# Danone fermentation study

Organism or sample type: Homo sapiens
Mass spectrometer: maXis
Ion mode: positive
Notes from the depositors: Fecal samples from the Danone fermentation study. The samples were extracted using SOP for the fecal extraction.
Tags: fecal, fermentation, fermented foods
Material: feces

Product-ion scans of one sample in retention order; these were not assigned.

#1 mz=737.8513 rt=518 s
81.030=44
87.042=36
99.079=94
101.061=35
108.086=37
117.090=100
157.122=56
175.131=76
186.123=33
233.176=47
244.167=56
247.834=36
267.175=54
273.182=66
291.214=32
305.869=34
325.217=45
369.256=33
389.245=67
409.264=55
438.288=34
447.294=47
467.300=48
505.339=44
525.349=59
621.418=53
679.465=48
735.488=72

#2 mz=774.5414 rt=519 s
99.078=48
101.095=27
115.075=34
117.090=98
157.120=36
175.132=58
186.124=100
215.144=72
233.175=59
235.161=23
243.161=24
244.164=85
273.185=55
302.208=59
331.224=34
360.249=36
387.231=26
389.254=40
445.273=25
447.294=40
505.336=48
561.358=26
563.371=45
621.421=44
679.457=29
771.523=83
772.020=51
772.518=40

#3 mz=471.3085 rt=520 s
79.057=2
81.067=3
98.967=2
111.118=4
115.075=3
123.120=4
145.099=2
162.090=2
213.243=2
222.124=3
237.112=3
243.208=2
246.229=2
271.205=2
283.197=2
289.219=2
353.319=2
415.245=2
417.445=4
426.325=2
427.364=5
455.348=3
468.390=5
468.504=3
468.541=3
469.298=4
469.369=18
471.310=100

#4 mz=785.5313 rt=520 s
81.028=5
87.043=5
99.079=9
115.074=6
117.090=12
175.133=11
215.141=6
244.167=5
273.187=7
302.204=5
313.198=5
331.228=8
337.105=20
360.756=6
365.136=40
366.133=9
389.250=11
447.293=10
471.310=10
505.333=9
621.416=11
679.452=6
776.049=6
781.572=7
782.579=6
783.054=16
783.561=22
785.533=100

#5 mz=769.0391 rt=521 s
87.043=48
101.095=19
115.074=57
117.093=19
175.132=69
233.173=40
260.233=22
331.230=31
337.104=64
387.238=23
389.263=18
400.238=16
445.276=36
503.314=21
505.340=20
563.375=24
570.510=18
588.536=42
619.400=15
621.418=17
679.464=30
719.490=17
748.503=20
750.022=15
765.517=27
766.556=30
767.059=20
769.042=100

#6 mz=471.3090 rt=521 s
82.070=9
89.058=9
95.081=8
117.048=12
135.116=17
153.079=9
158.117=7
168.119=8
177.126=7
191.138=8
195.205=7
199.965=10
204.037=7
217.192=7
229.000=8
238.095=11
270.187=6
385.100=9
393.337=7
413.212=9
418.862=7
427.210=8
432.413=10
437.849=7
469.355=8
469.399=12
469.565=9
471.307=100

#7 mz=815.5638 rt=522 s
99.079=3
117.089=4
157.123=4
175.129=3
184.072=3
233.171=7
244.170=6
273.183=4
273.208=3
291.211=3
302.710=4
353.009=3
364.258=3
365.035=3
365.135=4
380.749=4
389.257=5
447.293=6
467.308=5
563.381=5
679.462=4
811.466=4
812.081=3
812.151=3
812.457=3
813.087=17
813.587=21
815.562=100

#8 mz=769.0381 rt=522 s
81.030=21
87.042=48
99.078=27
101.095=43
175.120=18
175.145=22
177.115=16
184.073=15
200.123=21
229.142=20
243.215=17
260.240=43
278.256=17
570.529=33
588.533=53
589.537=26
606.549=21
679.454=17
748.508=43
749.023=22
750.587=28
751.602=26
765.487=28
765.564=23
766.502=28
766.554=24
767.522=19
769.040=100

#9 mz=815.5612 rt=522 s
81.031=3
87.042=2
115.076=3
117.090=6
157.104=3
157.120=3
175.130=5
186.123=5
233.177=2
244.163=3
267.177=4
353.012=2
365.134=4
389.252=3
438.288=3
447.290=3
467.310=3
505.342=5
619.405=3
725.423=3
737.496=3
805.072=2
812.169=2
812.486=3
812.558=3
813.083=25
813.585=27
815.563=100

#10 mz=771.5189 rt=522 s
87.043=7
99.079=4
101.094=4
117.090=11
157.122=4
175.133=8
185.114=5
203.125=3
233.176=3
244.165=5
260.234=4
261.234=3
273.181=4
287.181=4
331.727=3
389.251=3
429.276=3
503.322=4
505.336=5
748.523=12
749.014=5
749.520=3
751.591=6
753.614=4
769.039=17
769.536=18
769.659=4
771.515=100

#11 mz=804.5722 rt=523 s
81.068=15
99.079=16
101.096=31
108.084=16
115.077=26
117.090=100
157.103=15
157.120=24
175.132=50
186.122=35
215.145=40
233.175=37
244.168=29
262.199=19
273.185=30
302.209=35
331.229=23
355.027=30
389.252=21
389.281=15
447.291=20
563.375=29
800.583=14
801.500=21
801.816=15
802.162=23
802.571=16
802.628=14

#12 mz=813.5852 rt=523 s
99.078=17
101.071=16
101.095=18
117.090=53
157.109=15
175.132=37
233.176=35
244.169=22
313.198=20
335.008=13
337.104=38
353.013=16
365.140=20
389.246=13
447.301=16
465.374=14
497.328=34
506.330=20
621.409=17
737.506=16
795.542=32
809.467=34
810.468=31
810.600=30
811.483=18
811.641=25
811.834=22
813.588=100

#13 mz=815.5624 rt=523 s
101.095=3
117.090=5
175.131=3
186.123=2
215.147=4
217.013=2
233.170=2
244.167=2
273.191=3
302.212=2
331.233=3
337.107=2
355.027=4
360.252=2
389.255=2
447.293=2
497.316=2
563.379=2
679.464=2
725.408=2
727.430=4
805.076=2
805.580=2
811.620=2
812.623=2
813.084=20
813.585=23
815.563=100

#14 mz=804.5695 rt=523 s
81.030=17
87.041=32
99.079=18
101.096=16
115.074=19
117.090=100
175.131=59
186.122=36
215.144=29
219.032=18
233.176=43
235.027=21
244.167=22
273.186=41
291.220=18
302.207=27
302.707=14
309.024=21
355.027=66
371.237=16
389.254=30
447.298=25
505.332=24
597.300=14
621.419=27
633.449=20
640.556=13
727.434=20

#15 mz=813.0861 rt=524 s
87.042=12
115.074=12
117.091=22
157.120=12
175.134=17
186.122=18
233.172=17
244.163=10
273.179=12
302.201=13
313.196=10
337.104=21
389.253=22
447.291=17
497.319=18
505.337=24
537.269=10
563.373=15
621.425=20
738.519=10
796.546=10
804.571=10
809.463=12
809.480=14
809.590=16
810.602=14
811.100=12
813.082=100

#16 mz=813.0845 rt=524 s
99.079=12
115.073=10
117.090=34
175.133=17
186.123=14
233.173=10
244.167=17
273.186=12
302.209=10
331.223=11
337.103=8
371.240=8
389.255=11
447.298=15
497.320=9
505.333=10
563.371=14
564.379=7
621.419=15
679.457=18
680.456=10
727.428=8
737.513=10
738.501=8
795.540=14
809.481=8
810.604=19
813.087=100

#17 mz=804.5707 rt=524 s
81.030=30
87.043=16
99.080=30
101.094=20
115.072=27
117.090=100
157.105=21
157.119=19
175.132=97
186.124=56
215.144=64
233.176=45
234.175=17
244.165=55
273.186=46
291.218=21
302.211=35
313.196=16
355.034=36
356.030=16
389.253=23
447.292=36
505.330=27
563.376=34
621.420=29
679.458=33
737.497=22
795.548=21

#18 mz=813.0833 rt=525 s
81.030=8
99.080=10
115.074=14
117.090=31
175.134=16
215.145=8
233.173=12
244.169=10
273.186=21
302.202=10
331.213=8
389.254=13
447.294=20
505.336=23
506.340=10
563.374=30
564.379=8
621.420=19
679.462=15
737.498=18
738.504=6
795.544=9
804.568=7
805.073=6
805.582=6
810.613=7
811.116=10
813.087=100

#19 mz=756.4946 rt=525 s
81.030=4
83.084=2
87.042=19
88.047=2
99.078=3
101.092=3
117.087=4
145.082=3
200.123=6
203.133=3
258.164=4
313.208=2
337.103=54
338.106=9
339.111=2
341.191=3
475.284=4
598.534=5
647.390=3
733.494=5
733.986=3
753.115=3
753.487=2
753.547=2
753.589=3
754.016=40
754.517=30
756.495=100

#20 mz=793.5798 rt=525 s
87.042=20
99.080=26
101.096=26
102.101=8
108.087=22
115.075=26
117.089=73
118.096=9
157.121=18
159.135=11
166.126=14
175.131=100
176.138=20
195.151=9
204.154=37
215.168=9
233.175=59
234.177=13
253.188=9
262.198=38
291.217=30
291.712=7
337.106=8
338.109=8
483.352=7
791.520=13
791.586=16
793.586=7

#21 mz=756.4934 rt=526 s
81.030=4
87.043=25
101.093=2
145.086=2
175.133=4
200.122=3
203.126=3
233.120=2
244.170=2
258.161=7
337.103=51
338.107=11
419.250=2
441.293=2
445.238=2
475.288=2
719.514=3
733.487=8
733.991=3
734.495=2
752.583=3
753.471=3
753.517=3
754.017=35
754.437=2
754.520=30
754.879=3
756.494=100

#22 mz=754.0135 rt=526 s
87.043=50
99.079=5
115.077=5
117.088=6
145.085=5
157.125=5
175.138=7
203.125=13
229.141=5
233.172=7
307.195=5
337.046=6
337.106=100
338.107=20
419.235=4
505.321=5
533.328=6
733.495=16
733.997=7
750.497=7
751.462=8
751.567=36
751.913=6
752.043=13
754.015=89

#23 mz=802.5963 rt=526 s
81.030=17
87.043=18
99.080=28
101.095=36
115.074=29
117.090=100
157.120=27
175.132=57
186.123=44
215.147=51
233.174=26
244.164=37
273.188=65
291.218=23
302.211=39
302.709=16
331.226=30
389.251=31
447.295=41
505.330=35
506.344=14
563.376=41
564.382=15
621.419=34
622.421=14
679.460=26
737.504=18
795.541=15

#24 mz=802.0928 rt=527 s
81.029=20
87.043=20
99.080=45
101.094=43
108.086=17
115.074=35
117.091=100
157.120=28
175.133=70
186.124=60
215.146=87
233.174=42
244.166=58
273.189=66
291.217=26
302.207=44
331.229=28
360.251=17
389.249=39
447.298=54
505.337=57
506.340=17
563.376=55
621.418=49
679.460=43
680.460=16
737.501=42
795.550=31

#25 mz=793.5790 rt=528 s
87.043=44
99.079=44
101.095=44
108.085=34
115.074=48
117.090=100
137.107=42
157.121=37
159.136=15
166.128=30
175.132=83
195.149=19
204.153=60
224.170=14
233.175=99
234.181=10
262.197=57
291.217=55
291.719=14
320.239=20
349.258=19
367.267=16
407.303=11
425.317=12
541.395=11
582.325=10
791.518=11
791.572=11

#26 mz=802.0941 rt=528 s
81.029=24
87.042=24
99.078=42
101.094=28
115.073=39
117.090=100
157.122=40
175.132=67
186.123=46
215.146=67
233.173=40
244.165=56
270.708=15
273.186=57
302.205=33
331.222=21
360.252=15
389.251=66
447.292=54
505.334=60
561.363=19
563.379=38
621.421=49
679.460=37
680.462=24
737.501=32
795.545=27
800.538=22

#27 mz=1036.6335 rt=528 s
89.058=9
124.076=2
133.083=3
149.096=2
166.091=2
188.092=2
293.137=2
360.224=2
439.266=2
513.391=3
514.378=2
519.397=2
521.240=2
531.286=2
552.312=2
557.420=6
558.417=3
815.554=2
830.330=2
903.485=4
904.018=2
1025.640=2
1032.184=2
1032.769=2
1033.349=2
1034.157=16
1034.663=13
1036.639=100

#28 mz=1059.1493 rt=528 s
124.081=3
149.096=11
165.093=3
175.138=4
177.112=3
188.105=8
195.092=3
213.126=4
245.137=3
397.235=3
410.274=3
413.375=5
457.208=3
631.212=3
719.774=3
852.540=3
922.496=3
957.645=4
977.051=3
997.544=3
1054.699=3
1054.810=5
1055.730=4
1056.181=8
1056.666=15
1057.126=3
1057.172=8
1059.150=100

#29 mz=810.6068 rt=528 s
87.043=19
101.096=27
115.074=28
117.090=100
157.120=24
175.132=60
186.119=24
215.146=28
233.174=37
244.166=23
273.187=23
302.205=39
360.247=24
389.250=71
447.294=87
503.326=22
505.338=76
506.337=26
563.377=61
564.383=21
621.421=87
622.426=33
677.440=19
679.459=65
735.484=20
737.503=60
795.547=30
810.604=55

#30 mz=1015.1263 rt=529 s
83.084=1
89.061=1
99.044=2
102.066=1
133.085=2
144.074=3
166.091=2
177.112=2
188.100=2
439.397=1
514.392=1
557.420=3
558.421=2
559.436=1
683.382=1
799.952=1
881.474=1
882.477=1
1009.840=1
1010.670=2
1010.751=1
1011.139=1
1012.148=17
1012.648=20
1013.030=1
1013.152=14
1013.461=1
1015.125=100

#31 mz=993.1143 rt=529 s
133.086=2
144.075=2
149.095=2
166.089=2
177.116=2
293.140=1
337.106=1
513.399=2
519.397=1
557.418=2
558.417=1
655.340=1
735.426=1
859.458=2
859.970=1
988.605=1
988.681=1
989.156=2
989.669=2
989.732=1
990.000=1
990.134=17
990.350=1
990.638=17
990.864=1
990.984=1
991.140=12
993.112=100

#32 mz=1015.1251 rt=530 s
89.056=1
134.093=1
144.077=2
149.096=3
166.093=2
167.107=1
188.101=2
239.149=1
439.373=1
513.387=1
557.444=1
558.442=1
653.310=1
749.423=1
750.426=2
815.465=1
881.459=1
881.975=2
971.032=1
1010.664=2
1011.175=2
1011.684=3
1011.760=1
1012.150=11
1012.648=15
1013.000=1
1013.134=10
1015.125=100

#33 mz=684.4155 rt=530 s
87.043=6
133.088=8
149.097=6
166.088=10
177.109=6
188.102=9
235.162=7
249.107=6
276.155=7
285.819=9
293.133=9
337.098=8
366.138=6
367.142=11
368.884=6
513.387=16
514.396=7
557.419=10
559.300=6
650.566=8
676.747=14
677.091=11
677.424=9
681.126=6
681.419=9
682.424=36
682.754=36
684.411=100

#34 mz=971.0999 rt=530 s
87.042=1
89.058=1
133.085=2
144.075=2
149.096=2
166.092=1
177.113=2
188.101=1
221.138=1
249.109=2
254.144=1
293.139=1
513.394=3
514.399=1
557.420=4
558.423=2
705.397=1
771.434=1
837.442=1
837.956=3
838.938=1
966.648=2
967.619=2
968.122=18
968.620=25
969.122=11
969.524=1
971.098=100

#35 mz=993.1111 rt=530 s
89.058=2
133.083=3
144.076=2
149.094=3
166.087=3
177.110=2
188.100=2
193.126=1
249.114=1
337.110=1
507.286=1
513.396=2
514.388=1
557.417=3
558.425=2
609.294=1
727.408=2
859.456=3
859.948=2
860.453=1
988.660=1
989.180=2
989.664=1
990.131=17
990.550=2
990.635=14
991.139=9
993.112=100

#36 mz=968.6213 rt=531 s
89.059=19
133.085=38
144.076=13
149.095=27
150.094=6
155.103=6
166.089=16
177.110=11
247.097=8
249.111=13
273.112=5
293.133=13
439.398=5
513.390=17
557.427=21
558.428=6
653.313=7
705.399=5
837.448=24
837.952=13
964.592=6
965.553=5
965.645=21
965.712=6
966.144=14
966.667=7
967.109=8
968.625=100

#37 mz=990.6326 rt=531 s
89.059=12
133.084=20
144.075=12
149.095=30
150.105=7
166.089=8
177.113=8
201.123=9
221.136=9
227.131=8
243.150=6
293.139=16
466.307=7
507.279=7
513.393=11
514.402=11
557.422=26
727.421=7
824.615=7
859.449=18
859.957=12
860.442=10
947.547=7
986.705=9
987.663=19
988.161=22
988.668=13
990.640=100

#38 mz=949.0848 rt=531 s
87.041=1
89.058=2
133.085=5
144.076=3
149.094=3
166.089=2
177.115=2
188.102=2
191.101=1
221.137=1
249.111=2
273.108=1
293.137=1
458.396=1
513.392=3
557.419=4
558.423=2
683.392=2
683.897=1
771.429=2
815.446=2
815.944=2
816.433=1
937.602=1
946.109=16
946.609=12
947.110=11
949.087=100

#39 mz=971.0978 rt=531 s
87.043=1
89.057=1
133.085=2
144.077=1
149.095=3
166.090=1
177.112=1
188.102=1
293.134=1
513.393=2
514.399=1
557.416=2
558.424=1
653.309=1
837.444=1
837.945=1
838.453=1
838.957=1
859.485=1
966.640=2
967.140=1
967.641=1
968.020=1
968.117=21
968.622=21
969.020=1
969.122=13
971.098=100

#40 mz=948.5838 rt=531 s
87.043=1
89.058=1
133.085=4
144.075=2
149.095=4
166.090=1
177.111=1
210.119=1
249.111=1
293.137=1
513.395=2
514.392=1
557.419=4
558.424=1
609.289=1
683.380=1
683.885=1
684.393=1
815.438=2
815.939=2
816.437=1
944.133=2
944.638=1
946.107=15
946.446=1
946.608=18
947.002=1
948.584=100

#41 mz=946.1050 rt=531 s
87.041=5
89.058=16
133.085=25
134.090=4
144.073=6
149.096=25
165.088=6
166.090=13
177.111=12
188.102=9
247.094=9
249.112=10
293.137=12
513.393=12
514.405=5
557.413=20
558.425=10
609.290=5
733.415=5
815.433=20
815.939=9
816.444=7
877.487=6
919.512=5
937.590=4
943.628=20
944.133=19
946.109=100

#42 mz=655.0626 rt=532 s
87.042=13
89.058=12
133.083=9
144.079=7
149.094=14
155.098=8
166.090=17
221.141=7
249.110=8
293.135=11
337.104=70
338.112=26
339.109=11
351.889=7
514.403=7
613.316=7
625.349=10
626.347=9
647.361=12
647.734=7
648.865=7
651.756=8
653.069=30
653.302=9
653.411=26
653.465=8
653.538=15
655.062=100

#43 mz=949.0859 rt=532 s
89.058=2
133.085=2
144.077=1
149.095=2
166.089=2
177.111=1
188.102=1
247.096=1
249.115=1
293.138=1
513.390=1
557.419=2
558.422=1
683.388=1
683.883=1
815.440=2
815.934=2
816.440=1
921.526=1
938.084=1
944.637=1
945.138=1
945.636=1
945.954=1
946.106=25
946.606=25
947.108=15
949.085=100

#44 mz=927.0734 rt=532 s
89.059=2
133.085=3
144.077=2
149.095=4
166.091=2
177.112=2
210.118=1
249.112=1
293.138=1
513.396=2
514.394=1
557.421=2
558.422=2
661.374=1
661.874=1
711.409=1
793.427=2
793.921=2
794.432=1
922.005=1
922.625=1
923.017=5
923.119=1
924.017=2
924.095=17
924.594=16
925.098=9
927.072=100

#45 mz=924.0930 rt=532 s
89.058=3
133.084=6
144.077=5
149.096=12
166.091=4
177.110=5
221.138=2
249.111=5
273.113=2
293.137=3
453.945=2
513.392=4
514.400=2
557.421=8
558.430=3
565.960=4
661.371=2
677.977=5
789.988=10
790.993=2
793.423=8
793.927=5
794.423=3
921.526=2
921.609=8
922.011=100
922.115=7
924.094=46

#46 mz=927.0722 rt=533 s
89.058=1
133.085=2
144.076=1
149.095=2
166.090=1
177.111=1
188.104=1
249.111=1
293.140=1
513.392=1
514.399=1
557.419=2
558.424=1
661.370=1
793.419=2
793.923=2
794.433=1
915.580=1
916.083=1
922.624=1
923.012=5
923.127=1
923.622=1
924.094=24
924.594=24
925.095=14
925.486=1
927.073=100

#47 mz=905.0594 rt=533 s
89.057=2
99.042=1
133.084=3
144.077=1
149.095=4
166.089=1
177.112=1
188.101=1
191.106=1
210.115=1
249.110=1
293.138=1
513.393=1
514.396=1
557.419=3
558.423=1
612.333=1
639.358=1
639.859=1
771.407=4
771.907=2
772.412=1
893.563=1
901.113=1
902.080=21
902.583=20
903.083=12
905.058=100

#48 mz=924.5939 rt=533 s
89.059=4
133.085=11
144.077=8
149.096=11
166.089=3
177.111=7
188.101=3
221.140=4
247.932=4
249.108=3
273.112=2
293.138=4
321.930=4
513.398=6
557.420=10
558.419=3
565.962=5
677.972=6
789.993=10
790.988=2
793.417=7
793.923=7
921.617=9
922.010=100
922.121=9
922.604=5
923.011=21
924.595=46

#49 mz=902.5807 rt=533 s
89.058=18
99.043=5
133.085=22
144.075=10
149.095=31
163.112=5
166.090=7
177.111=8
188.103=8
191.104=5
221.139=6
243.122=5
249.110=5
293.136=9
513.393=13
514.399=5
557.419=21
558.423=13
609.294=4
639.366=6
771.406=22
771.916=12
772.409=8
893.565=5
899.608=22
900.104=12
900.603=15
902.580=100

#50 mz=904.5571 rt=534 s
89.057=2
99.042=1
133.085=2
144.075=1
149.095=3
166.090=2
177.114=1
188.103=1
249.114=1
293.138=1
513.394=1
514.392=1
557.417=2
558.423=1
639.362=1
771.411=2
771.911=1
772.411=1
893.562=1
894.072=1
894.563=1
900.100=1
900.608=1
901.099=1
901.611=1
902.081=28
902.582=30
904.558=100

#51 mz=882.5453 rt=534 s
89.058=2
99.042=1
117.089=1
133.084=3
144.077=1
149.096=4
150.097=1
166.090=2
177.111=2
188.102=1
221.138=1
249.114=1
293.139=1
513.393=2
514.393=1
557.417=3
558.421=1
667.386=1
749.393=2
749.897=2
750.392=1
871.552=1
872.049=1
878.587=1
880.067=22
880.570=23
880.956=1
882.545=100
